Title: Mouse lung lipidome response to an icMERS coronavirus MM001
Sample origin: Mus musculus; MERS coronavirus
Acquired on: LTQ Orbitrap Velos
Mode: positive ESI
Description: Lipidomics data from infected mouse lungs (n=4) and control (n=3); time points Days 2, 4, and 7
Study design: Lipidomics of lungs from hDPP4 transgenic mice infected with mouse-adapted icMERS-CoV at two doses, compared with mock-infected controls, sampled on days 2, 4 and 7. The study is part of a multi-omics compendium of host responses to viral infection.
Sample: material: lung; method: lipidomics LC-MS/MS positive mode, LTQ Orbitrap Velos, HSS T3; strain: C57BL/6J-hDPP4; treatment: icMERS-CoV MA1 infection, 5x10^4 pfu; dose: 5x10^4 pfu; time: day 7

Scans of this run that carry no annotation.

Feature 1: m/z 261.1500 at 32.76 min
mz,intensity
100.9971,521
106.9122,803
205.1210,999
225.1593,791
243.1332,723
243.1719,979
243.2104,962
251.9601,616

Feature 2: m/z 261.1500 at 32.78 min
mz,intensity
107.0938,146
137.1660,61
151.1418,108
163.1471,67
170.0159,81
189.2164,105
215.2541,159
218.1907,84
219.2579,200
220.0304,83
226.0204,91
233.1878,118
243.2761,999
244.2798,538

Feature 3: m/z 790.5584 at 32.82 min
mz,intensity
605.6960,999
730.7461,45
771.9282,33
772.9818,111
773.7124,101
790.5488,105

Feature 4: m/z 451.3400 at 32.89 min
mz,intensity
291.2128,63
332.9995,60
335.2902,53
353.2241,89
377.1612,56
391.2760,157
392.3851,117
393.2675,67
406.0775,57
410.4492,63
415.4196,168
433.3696,999
434.4186,235
435.4117,64

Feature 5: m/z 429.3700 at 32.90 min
mz,intensity
98.9843,999
149.0450,230
167.0547,50
208.9530,660
225.0452,42
318.9224,131
341.0181,448
359.0282,735
370.9658,62
371.1642,63
383.3284,31
429.3747,186

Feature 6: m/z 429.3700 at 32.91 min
mz,intensity
208.9899,102
271.2571,62
318.9383,999
341.0398,845
342.1388,163
369.3524,111
371.2184,108
383.3462,55
384.4504,60
385.3601,60
393.4482,59
411.3510,329
412.3712,94
420.1890,63

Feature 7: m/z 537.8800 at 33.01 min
mz,intensity
149.0448,239
281.0507,209
282.0514,99
283.0488,183
299.0616,221
300.0615,141
301.0591,256
304.9036,157
322.9145,263
360.8394,97
417.0346,295
419.8522,535
453.8584,136
478.8655,999

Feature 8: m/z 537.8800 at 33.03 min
mz,intensity
281.0840,66
282.2833,52
283.1273,116
477.2719,43
477.9961,49
479.1015,128
480.3346,52
504.1089,88
505.1824,406
519.4527,120
520.3439,361
521.2128,999

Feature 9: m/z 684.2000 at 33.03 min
mz,intensity
133.0856,115
149.0448,345
167.0549,75
221.0840,363
225.0427,305
239.0945,178
281.0517,115
285.0098,244
299.0614,154
341.0179,605
355.0697,473
359.0282,999
400.9845,104
429.0876,210

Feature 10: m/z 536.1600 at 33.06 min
mz,intensity
149.0447,474
167.0553,94
221.0839,114
223.0633,93
239.0941,58
281.0511,756
297.0822,31
299.0616,999
341.0174,104
344.9764,121
359.0280,157
415.0367,684
476.8700,80
503.1071,119

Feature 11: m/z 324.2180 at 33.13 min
mz,intensity
108.9907,31
111.1511,31
170.1121,37
208.2493,35
224.1569,30
240.2981,66
264.2122,160
267.3145,42
268.3048,59
279.2436,719
288.2352,58
306.2205,344
307.3182,999

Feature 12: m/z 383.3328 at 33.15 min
mz,intensity
157.1140,100
247.2761,429
253.2097,70
267.2009,55
323.2849,999
324.3026,121
325.3742,80
327.0840,137
337.4007,76
339.2628,69
340.9621,103
346.7637,62
365.3495,902
366.3224,169

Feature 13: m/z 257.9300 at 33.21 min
mz,intensity
145.0489,47
181.2257,109
184.2120,103
198.1850,217
213.2311,160
215.8517,121
216.8008,63
222.2507,55
223.1597,179
226.2161,103
239.2375,131
240.2862,623
241.1230,999
242.0820,52

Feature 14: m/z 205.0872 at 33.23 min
mz,intensity
91.1101,338
162.9284,999
165.9339,347

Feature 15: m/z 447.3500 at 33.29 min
mz,intensity
141.0659,649
149.0349,36
167.0372,30
289.0963,999
307.1867,321
387.2080,51
389.1483,33
429.3694,251
430.2833,122
431.1907,204

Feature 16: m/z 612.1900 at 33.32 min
mz,intensity
149.0449,226
221.0839,282
223.0806,120
239.0947,159
281.0503,120
285.0093,310
287.0067,206
299.0615,158
301.0584,140
355.0698,588
356.0701,355
357.0677,999
402.9822,174
417.0344,114

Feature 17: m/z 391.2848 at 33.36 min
mz,intensity
113.1263,359
149.0170,924
167.0974,194
261.0788,192
279.1778,999

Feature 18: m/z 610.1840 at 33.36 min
mz,intensity
149.0450,150
167.0553,36
221.0842,264
239.0947,112
266.9993,41
281.0513,143
283.2640,34
285.0098,267
299.0619,180
344.9769,47
355.0700,999
400.9848,109
415.0370,92
418.9959,56

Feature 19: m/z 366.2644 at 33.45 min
mz,intensity
123.0989,63
137.0988,54
241.2173,106
247.2231,63
255.2195,83
285.2054,67
305.2636,60
307.2439,228
308.9892,670
331.2838,108
340.1462,163
349.2913,999
350.3592,303
351.2310,55

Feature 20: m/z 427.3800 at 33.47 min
mz,intensity
111.0586,108
129.0491,182
185.0952,128
269.2301,999
287.2703,263
297.2590,60
315.2878,391
364.9471,48
367.3062,179
368.2670,44
369.2647,40
391.4497,41
409.3823,271
410.4155,156

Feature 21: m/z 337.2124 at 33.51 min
mz,intensity
179.2042,42
180.7854,43
249.3065,102
267.2171,69
277.2797,514
278.2197,62
279.1695,59
281.2781,61
291.2893,94
293.3064,146
295.2234,58
301.3717,112
319.3502,999
320.3170,238

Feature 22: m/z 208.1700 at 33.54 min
mz,intensity
99.0990,41
112.8618,31
116.1328,101
138.1313,189
152.1347,100
162.1067,83
163.1001,92
165.0785,57
166.2001,999
167.1701,239
190.1613,519
192.1734,90

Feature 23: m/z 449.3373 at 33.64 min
mz,intensity
337.9995,94
363.9522,132
365.1262,235
389.4400,443
391.1232,172
398.2420,96
405.3531,131
406.2788,97
413.3872,100
414.3474,90
431.3941,999
432.2769,424
433.2673,118
440.4041,188

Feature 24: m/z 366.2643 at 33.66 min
mz,intensity
226.2414,84
235.2615,79
268.2890,135
306.1451,300
307.2392,147
308.2201,77
309.1440,305
310.3500,120
321.3995,295
322.1842,115
330.3763,126
340.1487,173
348.2230,922
349.2188,999

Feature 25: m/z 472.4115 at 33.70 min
mz,intensity
325.2179,164
387.2128,297
399.3861,176
409.3853,177
412.3031,223
413.2464,172
414.4274,191
415.3073,175
417.3681,641
427.3583,153
437.2824,350
454.4862,840
455.3303,999
456.3624,139

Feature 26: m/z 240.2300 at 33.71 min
mz,intensity
100.1121,36
114.0663,999
127.0867,229
128.0820,33
156.0767,154
198.1224,32
240.2320,416

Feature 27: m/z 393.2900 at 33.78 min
mz,intensity
71.0908,140
113.1543,344
114.0825,213
149.0090,542
149.9915,519
151.0377,424
168.0996,180
262.2628,167
263.2507,170
279.2135,151
280.1865,640
281.2142,999
375.3900,695
376.4580,217

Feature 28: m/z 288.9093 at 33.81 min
mz,intensity
177.1886,215
227.2451,211
229.0613,726
229.9760,180
231.1552,432
233.7410,111
243.3077,117
245.2313,318
246.3022,129
253.2893,281
255.2713,112
270.2678,224
271.2689,999
272.2361,259

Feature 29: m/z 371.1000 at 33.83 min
mz,intensity
111.0586,58
129.0628,297
133.1455,49
147.1071,309
241.2072,290
259.2607,999
311.2325,74
313.3111,40
325.3182,59
327.2984,64
353.4146,309
355.1314,606

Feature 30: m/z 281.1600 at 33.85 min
mz,intensity
149.0482,79
150.0000,45
150.9981,104
197.1467,36
205.0546,194
206.0728,271
207.0573,999
221.1154,369
223.1616,33
239.1989,61
245.2031,65
263.2007,625

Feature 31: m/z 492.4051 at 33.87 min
mz,intensity
357.2161,123
407.3671,121
418.8757,111
429.1676,113
432.3040,209
433.2244,160
447.4497,808
456.4150,189
457.4608,189
474.5779,999
475.3985,884
476.2797,167
483.3519,153
484.2937,281

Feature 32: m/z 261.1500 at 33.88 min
mz,intensity
100.8591,518
113.0701,537
124.9134,536
163.0409,577
164.9205,999
177.1190,593
178.9593,656
183.1692,649
192.1828,652
205.1206,914
210.1586,648
243.1336,704

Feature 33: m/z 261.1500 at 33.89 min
mz,intensity
89.1268,124
107.1069,181
151.0686,103
175.1894,144
177.1174,100
179.1697,100
185.1010,91
201.0381,225
201.9692,108
216.8529,90
220.2254,157
225.1890,100
243.2205,999
244.2002,499

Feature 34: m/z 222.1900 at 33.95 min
mz,intensity
161.9820,358
164.1070,182
164.9575,999
180.1015,276
180.1381,382
204.1377,778

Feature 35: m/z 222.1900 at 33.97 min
mz,intensity
96.1143,134
145.1862,42
160.0122,58
162.0849,999
163.1752,268
164.1184,343
177.2115,63
178.0418,293
179.1447,229
181.1213,118
181.9352,84
194.2285,235
205.2050,769
207.2460,445

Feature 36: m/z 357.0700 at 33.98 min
mz,intensity
115.0390,15
197.0772,13
209.0782,21
268.9968,57
270.9785,13
283.1146,20
285.0093,85
286.0100,49
287.0067,357
357.0675,999

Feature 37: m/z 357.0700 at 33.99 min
mz,intensity
113.1276,139
115.0507,412
133.0523,151
137.1374,127
227.0956,155
245.1785,999
265.2815,105
267.0703,209
268.0725,115
269.0205,853
283.2112,134
297.1475,297
339.2905,715
340.3493,131

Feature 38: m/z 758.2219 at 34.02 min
mz,intensity
149.0447,457
167.0550,104
184.0730,999
221.0840,237
225.0428,177
239.0941,133
281.0509,448
285.0094,92
299.0615,581
341.0175,265
344.9760,107
355.0694,317
359.0281,399
415.0369,340

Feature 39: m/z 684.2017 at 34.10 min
mz,intensity
149.0447,311
167.0553,65
221.0839,378
225.0425,297
239.0948,200
281.0509,106
285.0096,225
299.0617,172
341.0177,636
355.0695,655
359.0281,999
400.9834,113
429.0880,386
475.0029,70

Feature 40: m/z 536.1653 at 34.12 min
mz,intensity
149.0447,707
167.0552,144
221.0840,128
223.0629,85
225.0419,88
239.0946,58
281.0510,727
299.0616,999
326.9659,92
341.0173,93
344.9762,349
359.0278,124
415.0365,201
417.8576,80

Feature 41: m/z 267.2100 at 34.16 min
mz,intensity
123.1557,86
155.1381,90
169.1609,206
191.1550,42
193.2337,999
194.1643,45
211.2512,266
221.2601,128
231.2561,158
239.2639,64
249.2151,756
250.2533,127

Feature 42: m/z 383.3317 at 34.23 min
mz,intensity
135.0773,90
163.2099,90
247.2795,651
253.3197,101
271.2997,77
323.2926,625
324.2061,83
325.1850,106
327.2622,92
337.2364,116
347.3106,98
355.3520,77
365.2816,999
366.2873,379

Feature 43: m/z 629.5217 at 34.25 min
mz,intensity
364.4429,33
431.4142,165
461.4294,43
475.5810,44
487.4790,61
517.5353,999
543.5695,162

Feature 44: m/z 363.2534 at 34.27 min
mz,intensity
149.0667,235
247.1043,999
265.2432,224
303.2560,60
304.1211,34
305.2771,57
307.2449,43
319.1940,42
328.3622,49
345.3293,314
346.2344,148

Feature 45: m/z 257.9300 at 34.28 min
mz,intensity
90.0550,210
93.0680,33
97.1037,35
113.0594,60
126.0869,41
150.1039,50
216.1253,36
223.1334,48
240.2764,37
244.9480,49
257.9324,999

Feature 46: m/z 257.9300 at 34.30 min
mz,intensity
90.1110,72
123.1004,34
142.1720,32
194.2248,33
212.2659,91
213.2539,100
214.2459,35
215.1832,37
240.2254,343
241.1923,999
241.8715,31

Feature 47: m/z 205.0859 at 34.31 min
mz,intensity
107.0763,862
157.7992,999
163.0309,933

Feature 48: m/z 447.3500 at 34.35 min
mz,intensity
99.1128,189
141.1286,736
149.0058,33
289.2251,999
307.2808,367
371.3801,32
384.3075,46
387.4017,48
388.1426,67
389.4234,70
411.2917,32
429.4327,275
430.3401,166
431.2008,250

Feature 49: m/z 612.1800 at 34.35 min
mz,intensity
149.0447,250
221.0839,320
239.0946,148
281.0512,142
283.0483,130
285.0099,287
287.0067,208
299.0614,164
301.0587,130
355.0696,625
356.0710,359
357.0677,999
402.9828,166
417.0343,126

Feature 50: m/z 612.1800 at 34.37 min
mz,intensity
221.0929,45
281.1018,32
283.1677,56
355.0696,548
356.1143,337
357.1070,999
358.0934,35
373.1750,55
579.3240,76
594.5375,53
595.4508,164

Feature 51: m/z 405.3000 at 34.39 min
mz,intensity
113.1420,336
149.1550,257
247.1672,387
261.0923,506
275.1880,554
279.2416,142
289.3133,342
293.2996,200
306.9637,212
345.2977,278
346.0896,160
347.2620,140
387.3547,999
388.4431,600

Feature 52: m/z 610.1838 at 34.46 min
mz,intensity
149.0448,175
167.0553,34
221.0841,281
239.0946,133
266.9984,41
281.0511,141
285.0096,283
299.0616,177
344.9764,51
355.0697,999
400.9843,107
415.0368,87
418.9944,66

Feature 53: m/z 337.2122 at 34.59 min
mz,intensity
163.0783,39
177.2254,45
195.1530,39
227.2080,55
237.2740,93
238.1571,44
263.2765,62
277.2387,454
278.0375,37
293.2962,63
295.2992,140
302.3655,61
319.3209,999
320.3855,415

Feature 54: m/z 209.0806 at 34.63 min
mz,intensity
135.1654,45
149.0226,716
153.0880,52
163.2029,45
167.0574,610
191.0558,999
192.0912,58

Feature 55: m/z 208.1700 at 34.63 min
mz,intensity
166.0867,5
166.1241,8
166.1590,8
208.1692,999

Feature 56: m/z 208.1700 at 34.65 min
mz,intensity
101.0733,81
123.0526,405
149.0482,455
150.1501,162
167.1685,556
168.1373,82
190.2382,553
191.1951,999
192.1657,294

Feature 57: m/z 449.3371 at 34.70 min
mz,intensity
291.2284,103
359.4146,89
365.0388,79
389.3422,154
391.2024,130
405.1078,123
406.0733,78
413.3869,86
414.2890,68
431.3741,999
432.3024,499
438.3539,74
441.4161,86
443.4278,106

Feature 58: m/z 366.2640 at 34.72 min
mz,intensity
279.2528,126
293.3114,73
296.3444,78
306.2555,229
307.3073,134
308.1668,79
309.1841,490
321.3391,88
322.0365,170
324.3528,80
330.3812,97
340.1552,97
348.3701,999
349.3433,777

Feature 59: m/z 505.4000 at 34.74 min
mz,intensity
417.4822,105
420.2472,86
423.1563,101
429.1944,156
445.3238,234
447.4307,163
460.3687,90
461.2977,94
462.1835,179
469.4943,98
487.5098,999
488.4159,325
497.1049,293
497.9861,82

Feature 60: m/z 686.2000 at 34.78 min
mz,intensity
283.3118,62
341.1888,91
343.0835,90
355.0450,165
356.2044,103
357.1476,189
429.0952,410
430.1508,378
431.1171,999
431.9027,65
447.2971,79
667.9769,62
668.6067,186
669.5342,181

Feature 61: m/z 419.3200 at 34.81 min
mz,intensity
127.1484,865
148.9650,208
274.3326,168
275.1829,973
289.2677,122
293.1483,682
345.2058,216
359.2122,340
361.1965,142
363.2816,202
374.4193,140
383.4153,126
401.2028,999
402.2133,759

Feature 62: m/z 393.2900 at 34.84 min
mz,intensity
113.1455,393
114.1544,217
149.0979,597
150.0561,599
150.9970,420
168.0256,170
263.2209,239
279.3179,198
280.2183,747
281.2153,944
333.2911,249
375.3645,906
376.3938,342
393.2850,999

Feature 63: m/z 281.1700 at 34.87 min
mz,intensity
149.1564,70
150.1068,104
151.0533,129
169.1896,30
195.2161,32
205.0948,237
206.1814,547
207.1259,999
207.9611,36
239.2137,60
245.2215,93
263.2914,520
264.2309,76

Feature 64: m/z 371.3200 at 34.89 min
mz,intensity
98.0211,119
101.0597,357
111.0441,999
128.9538,193
129.0545,861
133.0860,565
147.0647,190
218.2292,113
268.2634,452
285.0111,333
293.6760,117
355.0686,591
369.7191,109
371.3255,739

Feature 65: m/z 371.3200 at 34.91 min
mz,intensity
129.0525,291
133.0353,69
147.0261,188
177.1512,53
241.1121,225
259.2351,999
283.2490,49
311.3433,46
313.1972,44
325.3477,51
327.3077,47
353.3506,279
354.3054,130
355.1727,810

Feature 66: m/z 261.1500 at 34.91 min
mz,intensity
123.0809,600
139.0818,602
163.1462,594
164.9220,565
179.1156,587
201.1370,591
205.1211,999
215.1424,533
243.1299,661
243.1716,856

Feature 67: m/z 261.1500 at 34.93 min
mz,intensity
155.1690,76
159.1743,85
161.2088,66
175.0753,229
197.1207,67
199.2419,50
202.0739,53
203.2002,54
215.1958,178
217.2013,129
218.1475,89
225.1103,151
229.0832,62
243.2890,999

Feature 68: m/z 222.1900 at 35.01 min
mz,intensity
161.9825,374
164.9574,999
178.1219,182
180.1006,337
180.1376,294
204.1374,729

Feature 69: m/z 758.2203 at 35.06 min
mz,intensity
149.0448,544
167.0552,118
184.0731,999
221.0842,201
225.0425,219
239.0945,87
281.0510,411
285.0093,119
299.0618,476
341.0176,188
344.9767,191
355.0699,121
359.0282,339
415.0358,121

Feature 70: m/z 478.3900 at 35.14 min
mz,intensity
300.3223,162
358.3640,108
391.4613,176
405.3779,113
418.2969,186
419.1462,333
420.3197,274
433.5017,251
435.1318,146
436.2757,124
459.7351,156
460.4732,999
461.3952,863
469.8452,99

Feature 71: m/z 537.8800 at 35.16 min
mz,intensity
149.0451,218
281.0510,183
282.0520,102
283.0486,218
299.0620,260
300.0622,123
301.0588,258
304.9041,112
322.9146,266
360.8395,82
417.0350,299
419.8521,480
453.8589,131
478.8656,999

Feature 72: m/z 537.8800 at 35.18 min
mz,intensity
281.1129,100
282.1090,70
283.0798,127
479.0056,81
480.1805,64
504.1843,77
505.2719,379
519.6989,229
520.4701,298
521.2347,999

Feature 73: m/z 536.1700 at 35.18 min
mz,intensity
149.0448,635
167.0553,140
221.0839,130
223.0635,95
239.0945,58
281.0509,789
299.0616,999
326.9650,67
341.0175,104
344.9762,282
359.0281,149
415.0366,430
417.8564,92
476.8696,47

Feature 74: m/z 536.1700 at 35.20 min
mz,intensity
281.0371,204
503.1329,313
519.1730,999

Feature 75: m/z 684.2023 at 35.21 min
mz,intensity
149.0449,314
167.0554,78
221.0843,362
223.0636,66
225.0428,318
239.0949,168
281.0515,120
285.0097,220
299.0621,159
341.0182,654
355.0697,639
359.0285,999
400.9840,111
429.0887,288

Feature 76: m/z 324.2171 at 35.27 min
mz,intensity
264.1696,137
265.3055,81
279.1807,999
280.1362,55
289.3073,34
306.3408,206
307.3037,138

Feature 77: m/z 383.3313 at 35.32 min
mz,intensity
157.1207,83
163.1486,198
175.1279,95
247.2977,467
253.2491,85
301.2197,82
309.2459,119
323.0562,574
324.1754,124
325.1873,91
327.2511,105
347.3528,79
365.3155,999
366.3319,263

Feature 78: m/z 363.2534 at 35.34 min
mz,intensity
99.0992,524
149.0685,245
247.0569,999
265.2583,159
327.4045,35
345.2634,85

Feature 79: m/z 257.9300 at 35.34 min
mz,intensity
90.0549,212
99.9378,41
108.0764,46
123.0970,52
150.1031,70
151.1556,51
255.7752,47
257.9327,999

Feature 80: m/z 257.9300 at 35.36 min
mz,intensity
90.1197,140
155.1604,54
158.1906,34
184.1677,34
198.1949,76
213.2530,78
215.2700,59
216.1727,58
217.0700,53
223.1499,132
230.2645,92
240.2289,513
241.1595,999

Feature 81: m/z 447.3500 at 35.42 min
mz,intensity
85.0947,222
141.0970,697
149.0454,66
289.1532,999
307.2623,420
370.3100,72
387.3398,37
388.1728,36
389.2416,36
405.4265,37
411.3875,38
429.3805,292
430.4767,134
431.1873,251

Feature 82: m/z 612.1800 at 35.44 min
mz,intensity
221.0913,34
281.2451,30
355.1588,547
356.1348,388
357.1542,999
371.2340,55
372.2203,30
373.3628,34
552.5331,33
579.2512,84
594.6227,103
595.4456,131

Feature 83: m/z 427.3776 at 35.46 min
mz,intensity
129.0762,132
141.1665,50
185.1886,135
203.1595,66
269.2674,999
269.9771,47
283.2127,36
287.2204,274
297.3090,45
343.1092,52
367.0530,114
367.8492,60
409.4078,251
410.3990,199

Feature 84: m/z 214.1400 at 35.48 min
mz,intensity
123.0389,39
139.1331,213
154.1033,167
154.9601,163
156.1851,158
158.1253,291
160.0805,34
169.1385,219
171.0434,42
172.1825,64
181.2071,33
187.2160,35
196.1408,562
197.1493,999

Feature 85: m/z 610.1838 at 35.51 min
mz,intensity
149.0448,162
167.0554,40
221.0840,274
239.0945,121
266.9989,46
281.0511,131
283.2629,31
285.0096,263
299.0616,193
344.9760,42
355.0696,999
400.9841,105
415.0365,96
418.9954,59

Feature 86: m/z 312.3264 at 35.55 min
mz,intensity
271.1664,8
312.3258,999

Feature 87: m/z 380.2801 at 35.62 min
mz,intensity
268.2416,93
293.2178,98
295.1075,123
303.3218,128
320.1286,237
322.2051,155
324.2983,165
334.3606,119
335.3110,159
336.1815,97
337.1743,165
345.2469,116
362.2742,958
363.2989,999

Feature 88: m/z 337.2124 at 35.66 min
mz,intensity
183.1797,55
221.2131,61
225.2494,52
237.2994,109
263.2116,81
265.1914,86
277.2466,463
278.8564,138
292.2536,63
293.1693,64
295.3148,162
301.1880,73
319.2799,999
320.2982,114

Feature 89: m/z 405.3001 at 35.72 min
mz,intensity
113.0463,202
141.1400,142
149.0152,245
247.2032,428
261.0981,374
275.1620,283
289.2307,382
293.1575,105
307.0328,176
344.6573,101
345.4225,161
347.1312,189
387.3521,999
388.4126,432

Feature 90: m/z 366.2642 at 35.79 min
mz,intensity
91.0507,491
96.0885,553
109.1009,853
111.8627,487
125.1332,480
128.9540,999
195.0544,512
321.2986,874
324.8488,836
330.1981,624
331.3357,892
348.2160,891
349.1314,505
349.3446,655

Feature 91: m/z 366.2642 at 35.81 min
mz,intensity
249.9416,82
279.2743,164
292.3429,95
306.2832,195
308.2104,150
309.1817,358
321.3622,139
322.2447,88
323.3930,112
330.3890,103
331.3321,167
332.4109,70
348.3420,999
349.4099,799
